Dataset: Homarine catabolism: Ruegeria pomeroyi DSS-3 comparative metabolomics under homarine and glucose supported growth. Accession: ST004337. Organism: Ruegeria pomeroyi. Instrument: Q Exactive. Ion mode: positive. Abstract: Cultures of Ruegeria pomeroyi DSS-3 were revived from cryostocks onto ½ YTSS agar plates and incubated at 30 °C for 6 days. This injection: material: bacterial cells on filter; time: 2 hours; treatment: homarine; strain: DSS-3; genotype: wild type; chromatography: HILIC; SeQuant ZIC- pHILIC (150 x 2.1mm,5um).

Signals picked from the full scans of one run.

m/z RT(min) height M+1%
111.0688 24.67 1.9e4 -
163.0293 24.67 1.6e4 -
72.0451 24.69 5.8e4 -
175.0390 24.69 4.5e4 -
151.0353 24.69 4.1e4 -
82.0270 24.69 3.1e4 -
97.0514 24.69 2.0e4 -
132.1020 24.69 2.0e4 -
185.1174 24.69 1.6e4 -
159.0078 24.70 2.8e4 -
171.0877 24.70 2.5e4 -
146.0812 24.70 2.5e4 -
97.0080 24.70 2.5e4 -
115.0758 24.70 2.1e4 -
136.9498 24.72 9.3e4 -
138.0342 24.72 4.3e4 -
124.0414 24.73 6.1e4 -
159.0615 24.73 4.6e4 -
159.0765 24.73 3.2e4 -
302.8689 24.73 2.8e4 -
61.0513 24.73 2.7e4 -
284.8669 24.73 2.6e4 -
153.0659 24.73 2.2e4 -
204.1237 24.73 1.9e4 -
268.8934 24.75 6.4e4 -
123.0807 24.75 3.4e4 -
170.1176 24.75 2.9e4 -
182.0926 24.75 2.0e4 -
233.9677 24.76 5.3e4 -
178.9030 24.76 4.0e4 -
171.0764 24.76 2.4e4 -
250.0510 24.76 2.1e4 -
293.0045 24.76 2.0e4 -
139.1119 24.76 1.6e4 -
213.0985 24.78 5.1e4 -
174.0010 24.78 4.8e4 -
104.9082 24.78 2.6e4 -
303.9028 24.78 2.3e4 -
226.1800 24.78 1.6e4 -
296.9260 24.80 3.1e4 -
